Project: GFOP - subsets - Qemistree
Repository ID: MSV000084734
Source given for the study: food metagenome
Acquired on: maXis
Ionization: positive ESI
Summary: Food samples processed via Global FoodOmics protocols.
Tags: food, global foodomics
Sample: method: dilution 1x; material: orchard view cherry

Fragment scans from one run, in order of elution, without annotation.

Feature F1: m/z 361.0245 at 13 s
133.0579/94
153.0326/147
154.0331/93
158.0290/340
162.0359/246
164.0303/118
167.0367/104
168.0362/104
173.0323/87
174.0331/94
180.0432/116
184.0587/271
189.0480/894
190.0487/390
198.0505/97
199.0512/94
202.0580/141
205.0556/999
206.0550/385
231.0047/94
248.0129/92
271.0793/115

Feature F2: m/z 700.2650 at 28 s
127.0388/14
132.0807/58
145.0484/26
178.0862/917
179.0893/78
196.0967/999
197.0993/120
238.1085/12
322.1283/25
340.1388/51
358.1489/257
359.1525/54

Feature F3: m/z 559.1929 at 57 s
132.0804/11
144.0796/19
146.0598/105
159.0913/36
163.0384/40
188.0705/999
189.0734/132
205.0968/279
206.1003/42
377.0827/32

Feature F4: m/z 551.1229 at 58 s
117.0326/19
135.0427/91
145.0274/73
163.0395/999
164.0417/107
188.0724/80
189.0704/22
273.0259/31
341.0533/17
345.1374/21
367.0387/27
393.0481/53
411.0621/73
429.0688/159
430.0719/28
447.0742/20

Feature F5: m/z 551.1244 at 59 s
117.0351/28
135.0442/111
145.0281/110
163.0388/999
164.0410/158
188.0695/63
205.0971/33
218.9956/24
237.0083/29
255.0173/43
273.0273/44
333.0245/32
365.0622/24
393.0523/64
411.0630/120
429.0696/173
430.0789/53
447.0865/29
494.0167/22

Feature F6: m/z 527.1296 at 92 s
119.0511/127
147.0444/999
148.0424/84
257.0211/43
335.0524/51
349.0621/55
377.0587/49
395.0673/158
413.0773/161
414.0761/46

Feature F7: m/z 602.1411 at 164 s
129.0545/22
205.0565/22
233.0444/92
234.0510/25
257.0447/205
258.0482/33
269.0428/56
275.0545/999
276.0586/118
277.0683/35
287.0565/23
297.0371/196
298.0438/30
303.0344/21
331.0992/269
349.0200/22
367.0319/26
403.1093/28
421.1245/24
448.0944/33
577.1555/180
578.1543/46

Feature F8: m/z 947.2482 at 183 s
137.0231/135
163.0382/293
259.0596/67
285.0393/355
286.0443/185
287.0545/999
288.0594/139
311.0541/127
327.0516/47
447.0721/205
448.0743/118
449.1062/120
595.1627/120
596.1698/41
609.1237/50
623.1371/53
639.1361/669
640.1396/250
641.1434/72
801.1886/135
802.1840/42
947.2448/194

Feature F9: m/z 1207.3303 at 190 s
287.0549/600
288.0586/95
289.0594/15
449.1076/43
595.1657/999
596.1684/300
597.1724/66
598.1724/12

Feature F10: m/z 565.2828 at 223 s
259.0593/513
260.0663/72
421.1031/24
563.2136/31
565.2833/999

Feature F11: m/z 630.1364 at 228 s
137.0593/145
219.0177/133
303.0521/292
324.0270/251
325.0269/324
327.0518/526
331.0984/999
395.0266/124

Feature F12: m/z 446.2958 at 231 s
89.0582/29
135.0796/40
147.1032/23
149.0940/27
159.1165/27
163.0760/23
173.0959/26
173.1349/41
187.1109/118
188.1190/27
191.0701/68
201.1302/89
205.1251/37
219.1371/48
229.1221/139
230.1250/39
247.1333/217
248.1337/35
287.0558/78
287.1258/999
288.1285/113

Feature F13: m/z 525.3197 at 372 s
523.3043/35
525.3180/999

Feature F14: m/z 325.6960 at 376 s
133.0975/64
135.1166/46
147.0761/83
159.0332/117
177.0436/49
189.1627/55
198.1172/58
201.1609/51
224.1510/511
225.1562/49
233.1555/999
242.1637/48
255.1463/49

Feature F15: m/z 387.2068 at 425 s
132.0435/126
133.0637/585
134.0655/108
147.0459/53
149.0474/193
162.0553/137
163.0625/999
164.0690/279
194.0804/87
216.0155/40
296.0603/92

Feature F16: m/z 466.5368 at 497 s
155.0089/61
242.2871/55
339.2872/111
466.5361/999

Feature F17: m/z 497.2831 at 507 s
203.0535/78
494.5652/289
495.5694/121
497.2880/999

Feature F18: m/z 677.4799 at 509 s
184.0706/51
576.5080/53
677.4843/999

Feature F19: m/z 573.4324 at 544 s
109.0996/26
239.2348/37
573.4348/999

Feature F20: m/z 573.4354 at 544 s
95.0858/67
573.4319/999

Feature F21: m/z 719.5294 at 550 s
109.1031/31
123.1178/38
148.9963/108
573.4899/126
574.4896/35
575.5031/415
576.5128/167
577.5117/120
595.4728/91
596.4709/62
597.4922/53
599.5056/116
602.5261/33
719.5275/999

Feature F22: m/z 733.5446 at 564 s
164.0133/13
184.0733/27
575.5014/15
597.4917/18
733.5437/999

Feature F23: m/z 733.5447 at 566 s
184.0710/57
575.4969/21
597.4879/21
730.9851/16
733.5457/999

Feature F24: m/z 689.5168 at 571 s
505.3375/12
686.4498/41
686.9562/42
687.4514/28
689.5189/999

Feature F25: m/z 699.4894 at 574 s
95.0854/56
239.2371/63
261.2235/128
313.2753/146
335.2565/80
571.3896/62
573.4878/999
574.4911/515
575.4957/315
576.5099/95
599.4998/112
600.5055/59
601.5131/92
620.1868/54

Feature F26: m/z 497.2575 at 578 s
109.1012/27
174.9876/40
177.0089/24
189.0039/79
203.0199/34
207.0268/27
332.1552/31
494.5672/999
495.5706/448

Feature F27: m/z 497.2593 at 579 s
494.5664/999
495.5680/391

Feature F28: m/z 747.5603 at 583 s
148.9965/104
149.1301/10
167.0069/15
184.0730/219
195.0021/14
365.1038/11
384.3235/11
467.2485/16
573.5010/14
577.5236/19
599.5042/36
600.5034/18
601.5090/12
603.5366/24
621.4847/101
622.4863/28
744.4926/11
744.5524/16
744.8330/14
745.4886/11
745.5589/20
747.5591/999

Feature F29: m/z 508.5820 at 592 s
506.5768/20
508.5825/999

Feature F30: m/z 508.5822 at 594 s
203.0526/27
508.5823/999

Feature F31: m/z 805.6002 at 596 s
146.9832/64
184.0742/26
465.2382/15
599.5068/27
621.4923/60
622.4838/27
623.4972/13
660.6050/20
661.6097/35
736.5308/19
745.4799/46
746.4839/22
763.4677/13
805.6018/999

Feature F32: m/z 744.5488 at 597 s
117.0921/39
148.9979/140
184.0736/999
185.0766/52
262.2524/125
263.2563/50
306.2788/68
308.2945/39
355.1997/38
414.2164/88
416.2065/37
516.4799/36
534.4885/63
563.3743/32
599.5046/129
600.5063/71
601.5165/86
602.5212/40
603.5328/34
621.4860/142
622.4897/31
744.5536/88

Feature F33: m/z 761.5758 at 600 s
125.0003/12
184.0741/307
185.0752/30
262.2499/21
280.2647/10
457.2358/24
534.4847/16
573.4812/29
574.4839/11
575.5068/10
577.5268/8
757.5058/14
758.0216/157
758.5269/90
759.0193/49
759.5753/17
761.5764/999

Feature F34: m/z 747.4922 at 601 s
124.9991/21
148.9978/275
167.0073/22
184.0731/999
185.0762/58
195.0025/39
262.2545/20
467.2605/39
505.3366/20
561.3693/22
577.5215/40
599.5036/71
600.5057/42
603.5323/51
605.5549/21
621.4865/231
622.4913/62
709.3918/19
744.5546/95
745.4947/34
745.5576/53
747.4958/212

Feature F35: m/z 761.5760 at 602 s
184.0730/618
185.0797/44
457.2343/56
458.2414/17
516.4794/19
573.4894/56
574.4980/47
575.5054/36
632.5654/19
757.5226/17
758.0243/104
758.5229/84
759.0179/23
759.5723/30
761.5775/999

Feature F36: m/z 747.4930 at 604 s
148.9968/384
167.0112/36
184.0731/999
185.0744/75
195.0019/87
465.2347/30
467.2553/44
577.5234/58
599.5023/111
600.4999/60
601.5266/32
603.5372/35
604.5460/25
621.4842/296
622.4906/147
623.4998/31
709.3787/24
744.4737/28
744.5526/82
745.5005/34
745.5588/44
747.4937/463

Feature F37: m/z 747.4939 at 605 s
148.9980/460
167.0065/34
184.0728/999
185.0758/83
195.0004/61
263.2373/24
467.2584/22
577.5187/55
599.5059/127
600.5046/67
601.5146/40
603.5294/37
604.5348/23
621.4866/282
622.4902/137
623.4899/40
664.0370/22
744.4575/40
744.5544/106
745.4863/21
745.5475/74
747.4947/350

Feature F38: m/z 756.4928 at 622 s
184.0738/688
337.2779/61
475.2894/61
573.4866/168
574.4905/57
575.5079/56
591.3688/56
631.5657/164
632.5667/45
756.4904/999

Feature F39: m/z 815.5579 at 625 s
86.0976/40
175.1337/45
184.0732/970
185.0772/71
599.5155/66
629.5505/56
631.5741/77
632.5700/75
687.6277/48
795.5438/40
812.6163/43
815.5618/999

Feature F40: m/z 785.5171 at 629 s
86.0969/16
124.9999/15
183.0408/15
184.0734/999
185.0774/56
186.0797/21
200.1232/10
203.0530/12
263.2345/14
417.2443/23
475.2925/11
533.3254/12
591.3664/10
599.5065/105
600.5099/57
601.5138/13
659.5898/13
762.5147/15
763.0072/12
782.5734/56
783.5680/52
785.5136/583

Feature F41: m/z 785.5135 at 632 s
124.9982/12
135.1201/14
183.0407/14
184.0734/999
185.0789/59
186.0783/24
200.1201/13
599.5039/149
600.5045/37
659.5934/20
782.5712/63
783.1982/14
783.5717/51
785.5156/326

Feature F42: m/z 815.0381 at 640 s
99.0812/19
184.0725/182
417.2495/33
475.2928/35
533.3308/37
534.3318/28
573.4850/25
591.3672/26
600.4992/17
631.5701/31
649.4104/46
650.4138/45
687.6215/33
707.4577/18
765.4962/35
791.5322/31
792.0328/17
811.4909/60
812.5011/39
813.0618/18
813.5065/29
815.0364/999

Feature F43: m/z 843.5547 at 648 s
87.0440/32
99.0814/17
200.1201/27
261.1715/18
341.1960/17
417.2489/40
418.2532/13
475.2806/25
476.2940/18
533.3244/29
591.3764/27
599.5085/30
649.4075/26
707.4473/22
765.4956/51
820.5425/17
821.0511/17
823.5391/29
824.5565/17
841.0797/17
841.5748/19
843.5557/999

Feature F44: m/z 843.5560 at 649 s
87.0445/17
101.0965/13
200.1200/31
229.1417/16
258.1609/18
359.2031/25
417.2458/39
475.2942/42
533.3273/36
591.3732/38
599.4792/21
599.5084/28
600.5075/18
649.4152/43
650.4180/12
707.4551/17
765.5059/33
820.5616/13
823.5476/25
841.0801/25
841.5779/21
843.5561/999

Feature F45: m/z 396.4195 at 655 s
144.1391/117
396.4204/999

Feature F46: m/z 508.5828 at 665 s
282.2783/44
506.5612/77
508.5818/999

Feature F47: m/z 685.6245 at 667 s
105.0698/137
131.0860/44
355.3033/44
384.3262/578
385.3266/160
386.3425/999
387.3442/247
388.3488/46
401.3508/164
403.3682/161
404.3752/44
513.2623/196
514.2557/59
561.4891/84
569.3204/116
570.3336/43
625.3787/69
647.3671/102
667.6103/107
668.6108/113
683.4794/303
683.9865/174

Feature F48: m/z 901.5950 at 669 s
99.0786/13
117.0909/18
157.1219/31
200.1205/33
229.1411/14
258.1650/17
341.1938/13
417.2422/44
475.2925/35
533.3252/33
534.3456/12
591.3701/40
592.3823/15
649.4155/45
650.4213/18
707.4600/31
765.4976/36
766.4974/15
823.5333/17
899.1217/32
899.6126/30
901.5981/999

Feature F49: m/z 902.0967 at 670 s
87.0449/19
175.1349/15
200.1262/18
203.1341/19
206.1351/25
417.2470/50
475.2929/34
476.2921/20
533.3296/48
591.3735/39
649.4136/48
707.4434/43
708.4456/17
765.5017/41
766.5018/23
823.5256/23
881.5812/28
899.1179/31
899.6202/39
900.1157/20
902.0974/999

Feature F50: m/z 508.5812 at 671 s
226.2178/75
253.2645/131
254.2479/999
255.2500/129
271.2727/171
281.2982/81
282.2787/907
283.2834/103
299.3076/166
310.3105/70
506.5335/38
508.5818/702

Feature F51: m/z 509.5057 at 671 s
226.2178/67
253.2633/127
254.2502/891
255.2512/129
270.3163/36
271.2738/150
281.3000/159
282.2794/999
283.2823/170
299.3037/164
300.3089/39
310.3076/80
506.5299/43
507.3311/68
509.5040/42

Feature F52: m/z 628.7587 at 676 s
447.2957/66
613.0747/60
628.7587/999

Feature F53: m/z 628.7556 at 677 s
117.0909/44
389.2506/44
438.2878/66
621.4243/51
625.3011/56
628.7591/999

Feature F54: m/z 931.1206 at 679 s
87.0436/43
99.0784/26
117.0936/29
157.1228/27
258.1607/22
418.2597/24
475.2871/44
533.3282/39
591.3724/48
599.5033/21
603.5385/23
649.4100/26
650.4147/28
707.4445/41
762.5126/23
765.4975/40
823.5345/24
881.5768/23
928.1348/47
928.6337/53
929.1538/23
931.1204/999

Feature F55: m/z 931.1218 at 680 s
87.0436/33
157.1220/19
200.1192/17
203.1261/18
359.2043/16
417.2573/16
475.2923/21
533.3304/36
591.3697/45
592.3765/20
649.4031/31
650.4072/19
707.4568/62
708.4703/19
765.5068/31
823.5193/22
824.5511/16
881.5883/34
928.1345/24
928.6413/29
929.1512/20
931.1192/999

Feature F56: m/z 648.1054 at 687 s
337.1079/46
380.2386/64
409.2672/43
648.1088/999

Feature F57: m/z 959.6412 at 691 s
99.0817/20
200.1209/31
233.1768/24
417.2453/21
475.2912/34
505.3307/21
533.3370/31
534.3359/20
591.3731/21
603.5316/29
604.5359/31
605.5441/21
649.4200/40
707.4548/38
765.5046/40
823.5378/29
824.5516/24
872.5731/19
881.5754/29
957.1652/46
957.6603/53
959.6417/999

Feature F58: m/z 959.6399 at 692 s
87.0454/50
99.0804/20
157.1164/29
417.2489/21
475.2893/25
533.3273/35
534.3401/27
591.3717/28
603.5336/24
604.5312/20
649.4200/25
650.4161/20
707.4541/43
765.4911/36
823.5540/40
824.5374/20
853.5999/19
937.1230/22
939.6143/21
957.1650/37
957.6599/46
959.6362/999

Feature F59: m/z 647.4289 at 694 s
337.1064/228
447.2899/61
475.2832/89
645.4147/57
647.4233/999

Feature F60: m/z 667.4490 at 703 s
417.2516/41
475.2892/26
481.3038/36
533.3221/28
665.5319/46
667.4476/999

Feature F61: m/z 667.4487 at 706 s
117.0904/34
447.2911/35
467.3116/34
475.2876/35
476.2973/30
496.3383/28
505.3383/28
591.3600/28
651.4338/52
651.7686/35
652.0909/38
667.4479/999

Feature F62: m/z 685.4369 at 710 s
685.4366/999

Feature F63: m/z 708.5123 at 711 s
439.2059/95
440.2113/31
495.2672/573
496.2722/208
497.2712/42
551.1978/14
551.3279/826
552.2632/15
552.3326/371
553.3326/69
607.3936/999
608.3943/426
609.3959/110
610.4058/17
663.4536/808
664.4582/443
665.4562/77
667.4495/14
687.4629/25
705.4808/19
706.4639/23
708.5074/36
